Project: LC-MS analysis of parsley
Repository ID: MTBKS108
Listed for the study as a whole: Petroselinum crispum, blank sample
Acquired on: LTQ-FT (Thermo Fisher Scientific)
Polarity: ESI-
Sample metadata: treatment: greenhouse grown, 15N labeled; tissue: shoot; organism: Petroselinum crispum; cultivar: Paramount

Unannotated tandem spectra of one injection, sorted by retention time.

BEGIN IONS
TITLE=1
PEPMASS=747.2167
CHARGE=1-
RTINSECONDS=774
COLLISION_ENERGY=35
243.0771 29
267.0681 26
269.2938 22
339.1608 20
403.0053 29
467.3005 14
493.9786 19
495.4052 29
501.2847 84
561.2778 34
610.9130 56
627.2858 10
645.0377 100
649.1484 65
669.0302 22
701.3262 41
703.4695 74
END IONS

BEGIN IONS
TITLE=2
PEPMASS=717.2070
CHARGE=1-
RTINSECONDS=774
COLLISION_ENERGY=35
213.0989 100
372.9924 74
375.3223 27
389.1429 72
431.1340 58
485.2826 45
490.0059 37
513.2420 98
536.5578 57
539.5692 27
596.0993 47
615.2516 37
627.3565 37
END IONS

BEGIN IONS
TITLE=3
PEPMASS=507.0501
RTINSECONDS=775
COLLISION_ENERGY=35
164.9228 100
END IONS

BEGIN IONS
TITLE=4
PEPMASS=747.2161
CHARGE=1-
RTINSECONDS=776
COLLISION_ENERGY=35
470.8551 71
501.2775 54
573.2202 63
643.2447 30
645.3003 22
647.0894 22
649.3055 40
703.3201 100
END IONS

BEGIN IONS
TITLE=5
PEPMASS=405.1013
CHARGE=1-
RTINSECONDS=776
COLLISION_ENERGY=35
244.1194 100
END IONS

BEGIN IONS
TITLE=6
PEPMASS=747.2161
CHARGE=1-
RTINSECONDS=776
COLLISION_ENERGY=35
395.8924 22
586.3444 14
704.3675 100
END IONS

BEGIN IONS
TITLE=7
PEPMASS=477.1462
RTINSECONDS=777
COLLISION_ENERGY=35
135.0354 100
253.0139 3
341.2766 28
462.4020 3
END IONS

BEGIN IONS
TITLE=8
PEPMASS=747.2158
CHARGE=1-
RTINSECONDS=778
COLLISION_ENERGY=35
509.3094 30
607.2696 100
649.3123 28
END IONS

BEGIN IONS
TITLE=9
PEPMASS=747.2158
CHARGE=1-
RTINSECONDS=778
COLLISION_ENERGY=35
409.1111 100
682.7805 45
END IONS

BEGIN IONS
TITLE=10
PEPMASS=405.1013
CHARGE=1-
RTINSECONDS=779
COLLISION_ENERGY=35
342.3675 100
END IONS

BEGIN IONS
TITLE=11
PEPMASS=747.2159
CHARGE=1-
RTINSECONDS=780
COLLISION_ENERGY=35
466.2037 100
END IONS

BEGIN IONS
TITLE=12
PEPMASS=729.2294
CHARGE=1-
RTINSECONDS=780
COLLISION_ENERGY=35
587.3838 100
END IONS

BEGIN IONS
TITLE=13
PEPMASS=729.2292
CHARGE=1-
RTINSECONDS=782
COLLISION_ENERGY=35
665.5795 100
END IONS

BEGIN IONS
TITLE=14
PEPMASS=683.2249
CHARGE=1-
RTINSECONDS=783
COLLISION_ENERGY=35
341.0936 100
END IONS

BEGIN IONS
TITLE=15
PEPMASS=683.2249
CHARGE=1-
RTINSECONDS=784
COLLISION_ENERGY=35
341.1552 100
END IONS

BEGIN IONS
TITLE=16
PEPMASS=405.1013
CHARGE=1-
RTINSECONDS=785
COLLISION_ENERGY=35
342.1968 100
END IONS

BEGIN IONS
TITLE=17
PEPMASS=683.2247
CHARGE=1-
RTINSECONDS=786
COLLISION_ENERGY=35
341.1286 100
END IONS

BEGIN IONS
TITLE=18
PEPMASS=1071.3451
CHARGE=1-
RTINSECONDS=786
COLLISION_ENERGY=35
956.8760 100
END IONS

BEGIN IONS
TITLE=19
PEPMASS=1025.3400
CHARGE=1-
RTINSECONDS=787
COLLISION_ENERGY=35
859.8788 100
END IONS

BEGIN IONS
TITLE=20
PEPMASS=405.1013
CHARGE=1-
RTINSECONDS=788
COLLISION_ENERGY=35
224.6353 11
242.9680 58
341.1138 100
END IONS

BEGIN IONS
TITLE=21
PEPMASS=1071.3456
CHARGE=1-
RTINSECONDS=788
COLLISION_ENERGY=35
1052.2759 100
END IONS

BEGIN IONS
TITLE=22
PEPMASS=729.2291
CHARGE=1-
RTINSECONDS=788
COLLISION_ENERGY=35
712.0248 100
END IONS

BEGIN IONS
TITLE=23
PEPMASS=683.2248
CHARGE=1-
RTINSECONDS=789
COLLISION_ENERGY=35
341.1407 100
342.1910 93
END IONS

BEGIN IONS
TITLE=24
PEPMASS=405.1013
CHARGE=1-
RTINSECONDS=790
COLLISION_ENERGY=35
243.0778 11
341.0717 100
END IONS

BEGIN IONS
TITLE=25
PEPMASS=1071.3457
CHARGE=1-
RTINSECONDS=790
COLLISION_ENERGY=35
759.7295 100
1051.4209 50
END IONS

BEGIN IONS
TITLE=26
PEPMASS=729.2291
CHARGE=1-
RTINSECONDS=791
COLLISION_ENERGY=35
712.1180 100
END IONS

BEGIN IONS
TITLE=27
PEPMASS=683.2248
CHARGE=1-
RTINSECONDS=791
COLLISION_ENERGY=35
341.1064 100
342.0573 82
END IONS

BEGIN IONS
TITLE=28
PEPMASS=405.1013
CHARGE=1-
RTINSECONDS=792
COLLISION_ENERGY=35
243.1605 39
341.1230 100
END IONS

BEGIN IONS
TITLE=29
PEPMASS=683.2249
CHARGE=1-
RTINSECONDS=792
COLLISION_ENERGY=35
341.1009 100
342.0825 60
END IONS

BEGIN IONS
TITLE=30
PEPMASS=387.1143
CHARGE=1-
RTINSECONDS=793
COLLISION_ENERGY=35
341.1356 17
342.0997 100
END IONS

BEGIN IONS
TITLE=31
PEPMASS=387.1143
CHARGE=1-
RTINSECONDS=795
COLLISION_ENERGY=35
342.0858 100
END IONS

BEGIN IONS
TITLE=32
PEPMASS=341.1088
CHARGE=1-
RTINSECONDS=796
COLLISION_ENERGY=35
100.8598 8
112.9310 9
114.1334 15
118.9702 30
119.8447 15
130.9152 10
131.9839 13
142.9765 20
144.0785 17
160.9203 24
162.0082 29
178.9832 100
180.0481 71
324.3159 3
END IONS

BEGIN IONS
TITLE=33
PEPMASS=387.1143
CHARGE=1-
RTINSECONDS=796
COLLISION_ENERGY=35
341.5218 10
342.1241 100
END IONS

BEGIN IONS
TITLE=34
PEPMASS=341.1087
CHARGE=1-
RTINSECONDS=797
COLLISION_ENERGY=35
101.9825 12
113.0548 26
113.9211 14
114.9573 2
118.9988 24
119.8405 12
125.0348 5
126.0961 5
131.0517 17
131.9424 14
149.0196 6
160.8491 35
161.9255 17
179.0055 85
180.0521 100
251.1659 3
282.0174 21
END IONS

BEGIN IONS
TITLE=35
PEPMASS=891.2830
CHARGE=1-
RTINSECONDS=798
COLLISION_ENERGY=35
384.0529 20
502.8275 78
586.7919 35
664.9778 22
707.2902 100
760.0009 53
END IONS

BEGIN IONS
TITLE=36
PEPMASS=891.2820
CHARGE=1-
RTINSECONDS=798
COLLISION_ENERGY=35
530.1206 88
545.3705 65
707.2241 88
815.7484 100
END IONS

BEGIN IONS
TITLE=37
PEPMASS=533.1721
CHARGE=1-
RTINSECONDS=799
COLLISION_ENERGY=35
191.0036 100
END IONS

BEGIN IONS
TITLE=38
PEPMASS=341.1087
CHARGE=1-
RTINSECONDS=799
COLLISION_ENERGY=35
101.0634 5
101.9191 3
112.9104 31
114.0649 13
119.0435 40
120.0453 9
131.0685 2
142.8717 6
144.0764 18
148.8506 8
161.0081 16
161.9128 7
179.1577 73
179.9629 100
237.1169 10
242.0508 4
298.1116 2
312.2925 4
END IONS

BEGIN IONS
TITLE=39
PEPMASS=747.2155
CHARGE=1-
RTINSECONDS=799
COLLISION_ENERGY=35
244.1536 100
407.4358 65
END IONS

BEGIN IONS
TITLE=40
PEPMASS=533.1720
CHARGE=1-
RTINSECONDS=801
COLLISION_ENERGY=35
191.0345 100
END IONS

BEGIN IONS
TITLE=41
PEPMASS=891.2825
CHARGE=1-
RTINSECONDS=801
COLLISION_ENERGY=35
386.2399 37
587.0721 100
707.3477 82
789.2916 49
827.2809 47
END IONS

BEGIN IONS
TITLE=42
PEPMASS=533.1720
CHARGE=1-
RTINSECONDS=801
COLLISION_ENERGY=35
191.0151 100
192.1607 47
END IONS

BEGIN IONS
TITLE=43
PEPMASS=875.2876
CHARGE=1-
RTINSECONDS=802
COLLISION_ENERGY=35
371.0510 59
503.4247 100
END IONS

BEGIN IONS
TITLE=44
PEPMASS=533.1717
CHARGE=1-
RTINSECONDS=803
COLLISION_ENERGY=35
190.9882 100
END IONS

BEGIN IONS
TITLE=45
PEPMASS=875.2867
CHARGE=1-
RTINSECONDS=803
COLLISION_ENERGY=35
371.3492 100
END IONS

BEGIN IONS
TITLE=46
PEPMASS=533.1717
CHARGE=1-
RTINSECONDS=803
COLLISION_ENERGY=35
191.0507 100
192.1100 28
END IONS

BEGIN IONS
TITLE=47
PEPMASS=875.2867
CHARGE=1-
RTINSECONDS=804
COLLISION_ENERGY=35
748.3328 100
END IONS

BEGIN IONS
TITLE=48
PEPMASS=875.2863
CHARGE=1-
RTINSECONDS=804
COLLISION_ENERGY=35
371.3146 46
431.1401 35
533.1420 16
643.3439 26
659.1943 100
703.5231 13
END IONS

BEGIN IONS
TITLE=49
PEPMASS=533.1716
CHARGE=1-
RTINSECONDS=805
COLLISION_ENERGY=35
191.0175 100
END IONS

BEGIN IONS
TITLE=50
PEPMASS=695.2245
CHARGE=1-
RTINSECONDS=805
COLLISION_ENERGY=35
323.1834 4
353.1460 29
443.2456 2
503.2264 100
END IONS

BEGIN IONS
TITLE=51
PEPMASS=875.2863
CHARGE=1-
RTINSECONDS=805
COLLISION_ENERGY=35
646.3251 81
683.6162 95
748.2450 100
END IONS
